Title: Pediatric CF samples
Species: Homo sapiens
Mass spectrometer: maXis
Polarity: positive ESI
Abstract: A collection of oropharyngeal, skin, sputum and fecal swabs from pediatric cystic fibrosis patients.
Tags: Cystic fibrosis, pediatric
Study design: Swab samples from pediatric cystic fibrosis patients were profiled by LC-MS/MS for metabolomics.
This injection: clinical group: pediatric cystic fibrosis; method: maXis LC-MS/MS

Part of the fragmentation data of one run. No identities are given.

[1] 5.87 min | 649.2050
m/z & rel_int \\
149.0590 & 3 \\
333.2002 & 2 \\
335.0883 & 13 \\
336.0905 & 4 \\
337.1032 & 100 \\
338.1060 & 17 \\
339.1110 & 1 \\

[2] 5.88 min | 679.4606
m/z & rel_int \\
227.1271 & 1 \\
335.0872 & 4 \\
337.1024 & 45 \\
338.1053 & 10 \\
363.2177 & 2 \\
365.1350 & 100 \\
366.1381 & 21 \\
367.1100 & 3 \\
367.1447 & 4 \\
679.4578 & 46 \\

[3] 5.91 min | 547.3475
m/z & rel_int \\
125.0961 & 11 \\
171.1012 & 5 \\
189.1118 & 7 \\
233.0763 & 24 \\
245.1368 & 5 \\
295.1910 & 4 \\
337.1035 & 100 \\
338.1086 & 18 \\
359.2373 & 4 \\
369.2272 & 5 \\

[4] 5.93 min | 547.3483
m/z & rel_int \\
171.0991 & 6 \\
227.1246 & 4 \\
233.0793 & 9 \\
261.1052 & 11 \\
307.0918 & 19 \\
308.0914 & 5 \\
337.1030 & 100 \\
338.1075 & 18 \\
387.2375 & 4 \\
545.3555 & 4 \\

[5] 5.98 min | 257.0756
m/z & rel_int \\
105.0345 & 100 \\
109.1010 & 15 \\
131.0194 & 10 \\
161.0625 & 14 \\
163.0309 & 14 \\
163.0733 & 19 \\
170.0741 & 11 \\
177.0489 & 11 \\
192.0331 & 12 \\
235.0762 & 11 \\

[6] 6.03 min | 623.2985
m/z & rel_int \\
307.0930 & 58 \\
307.2237 & 37 \\
308.0944 & 19 \\
337.1021 & 43 \\
353.1176 & 18 \\
365.1405 & 26 \\
435.1914 & 38 \\
437.2098 & 28 \\
621.3029 & 20 \\
623.3027 & 100 \\

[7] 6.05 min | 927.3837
m/z & rel_int \\
306.1928 & 4 \\
365.2092 & 4 \\
807.3431 & 4 \\
867.3589 & 11 \\
868.3593 & 7 \\
869.3767 & 4 \\
923.0065 & 10 \\
924.0118 & 3 \\
925.0115 & 3 \\
927.3849 & 100 \\

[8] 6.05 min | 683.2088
m/z & rel_int \\
149.0604 & 5 \\
217.0469 & 28 \\
335.2173 & 4 \\
337.1028 & 100 \\
338.1072 & 25 \\
365.0981 & 5 \\
365.1353 & 15 \\
366.1368 & 17 \\
369.0926 & 15 \\
370.0959 & 7 \\

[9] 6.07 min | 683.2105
m/z & rel_int \\
217.0466 & 28 \\
218.0494 & 9 \\
337.1040 & 100 \\
338.1051 & 22 \\
339.1104 & 5 \\
365.1013 & 12 \\
365.1353 & 22 \\
366.1046 & 8 \\
366.1375 & 24 \\
369.0924 & 11 \\

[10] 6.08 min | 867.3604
m/z & rel_int \\
175.1136 & 8 \\
206.1126 & 7 \\
228.9788 & 7 \\
335.1846 & 9 \\
365.2100 & 11 \\
463.2479 & 8 \\
485.2940 & 6 \\
807.3344 & 11 \\
808.3510 & 9 \\
867.3654 & 100 \\

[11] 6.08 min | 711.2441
m/z & rel_int \\
217.0480 & 18 \\
335.2162 & 8 \\
365.0999 & 38 \\
365.1339 & 100 \\
366.1305 & 20 \\
369.0925 & 10 \\
370.1117 & 8 \\
389.1923 & 8 \\
395.1409 & 10 \\
437.1882 & 12 \\

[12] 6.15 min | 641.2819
m/z & rel_int \\
199.1476 & 12 \\
227.1242 & 40 \\
263.0807 & 15 \\
301.0949 & 11 \\
337.1015 & 13 \\
453.1811 & 82 \\
454.1801 & 17 \\
471.1882 & 32 \\
581.2650 & 12 \\
641.2788 & 100 \\
